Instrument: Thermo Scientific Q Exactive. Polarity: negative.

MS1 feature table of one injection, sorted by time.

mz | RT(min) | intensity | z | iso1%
653.505 | 17.82 | 5.5e5 | - | -
387.319 | 17.82 | 5.0e5 | - | -
537.016 | 17.82 | 4.4e5 | - | -
673.028 | 17.82 | 4.0e5 | - | -
911.493 | 17.82 | 3.8e5 | - | -
956.488 | 17.82 | 3.6e5 | - | -
144.024 | 17.83 | 6.1e5 | - | -
870.493 | 17.83 | 6.0e5 | - | -
554.040 | 17.83 | 4.1e5 | - | -
907.499 | 17.83 | 3.4e5 | - | -
124.002 | 17.83 | 3.3e5 | - | -
841.472 | 17.83 | 5.2e5 | - | -
777.009 | 17.83 | 5.1e5 | - | -
643.978 | 17.83 | 3.2e5 | - | -
878.962 | 17.83 | 3.0e5 | - | -
624.484 | 17.84 | 9.7e5 | - | -
706.487 | 17.84 | 6.8e5 | 2 | 57
735.507 | 17.84 | 6.8e5 | - | -
977.020 | 17.84 | 6.5e5 | 1 | 21
602.976 | 17.84 | 6.0e5 | - | -
865.999 | 17.84 | 4.7e5 | - | -
772.015 | 17.84 | 4.2e5 | - | -
838.982 | 17.84 | 3.3e5 | - | -
726.981 | 17.84 | 3.1e5 | - | -
895.019 | 17.84 | 1.5e6 | 1 | 33
569.007 | 17.84 | 1.4e6 | - | -
82.003 | 17.84 | 8.8e5 | - | -
747.488 | 17.84 | 5.9e5 | - | -
83.025 | 17.84 | 4.5e5 | - | -
755.475 | 17.84 | 4.1e5 | - | -
889.958 | 17.84 | 3.9e5 | - | -
783.995 | 17.85 | 7.2e5 | 1 | 38
742.993 | 17.85 | 6.2e5 | - | -
824.996 | 17.85 | 6.1e5 | - | -
815.018 | 17.85 | 4.5e5 | - | -
911.994 | 17.85 | 3.2e5 | - | -
155.033 | 17.85 | 2.5e5 | - | -
918.980 | 17.85 | 1.7e6 | 1 | 41
828.990 | 17.85 | 1.5e6 | 1 | 30
631.969 | 17.85 | 9.1e5 | 2 | 52
304.819 | 17.85 | 7.6e5 | - | -
652.963 | 17.85 | 5.0e5 | - | -
721.959 | 17.85 | 4.6e5 | - | -
468.701 | 17.85 | 4.4e5 | - | -
386.734 | 17.85 | 4.2e5 | - | -
673.472 | 17.85 | 3.4e5 | - | -
611.961 | 17.85 | 3.2e5 | - | -
403.256 | 17.85 | 3.0e5 | - | -
520.973 | 17.85 | 2.9e5 | - | -
713.972 | 17.86 | 1.0e6 | - | -
795.974 | 17.86 | 7.3e5 | 2 | 51
766.955 | 17.86 | 6.9e5 | - | -
860.938 | 17.86 | 6.0e5 | - | -
347.020 | 17.86 | 4.7e5 | - | -
729.946 | 17.86 | 4.1e5 | - | -
992.994 | 17.86 | 3.7e5 | - | -
814.018 | 17.86 | 8.7e5 | - | -
701.992 | 17.86 | 7.0e5 | - | -
544.941 | 17.86 | 6.7e5 | - | -
942.941 | 17.86 | 6.4e5 | - | -
639.956 | 17.86 | 5.9e5 | - | -
725.952 | 17.86 | 5.5e5 | - | -
561.976 | 17.86 | 5.0e5 | - | -
743.494 | 17.86 | 3.7e5 | - | -
794.965 | 17.86 | 3.4e5 | - | -
612.504 | 17.86 | 2.9e5 | - | -
852.951 | 17.87 | 1.3e6 | 1 | 38
386.780 | 17.87 | 1.1e6 | 2 | 27
222.893 | 17.87 | 9.0e5 | - | -
650.987 | 17.87 | 6.1e5 | - | -
848.958 | 17.87 | 5.4e5 | - | -
803.962 | 17.87 | 4.9e5 | 2 | 65
660.990 | 17.87 | 4.6e5 | - | -
718.468 | 17.87 | 4.1e5 | - | -
594.962 | 17.87 | 4.0e5 | - | -
622.973 | 17.87 | 3.1e5 | - | -
651.966 | 17.87 | 2.5e5 | - | -
240.992 | 17.87 | 1.6e6 | - | -
568.985 | 17.87 | 1.3e6 | - | -
643.950 | 17.87 | 6.4e5 | - | -
807.956 | 17.87 | 5.0e5 | 2 | 53
684.952 | 17.87 | 4.8e5 | - | -
714.473 | 17.87 | 4.5e5 | - | -
404.979 | 17.87 | 4.1e5 | - | -
767.456 | 17.87 | 4.0e5 | - | -
708.947 | 17.87 | 4.0e5 | - | -
815.942 | 17.87 | 3.2e5 | - | -
854.018 | 17.87 | 2.5e5 | - | -
770.948 | 17.88 | 1.7e6 | 1 | 24
934.954 | 17.88 | 8.2e5 | 1 | 39
704.919 | 17.88 | 7.6e5 | - | -
223.130 | 17.88 | 6.7e5 | - | -
626.944 | 17.88 | 6.0e5 | - | -
584.980 | 17.88 | 6.0e5 | - | -
763.962 | 17.88 | 4.2e5 | - | -
666.961 | 17.88 | 3.1e5 | - | -
569.962 | 17.88 | 3.1e5 | - | -
583.985 | 17.88 | 1.0e6 | - | -
223.150 | 17.88 | 5.7e5 | - | -
305.200 | 17.88 | 5.6e5 | - | -
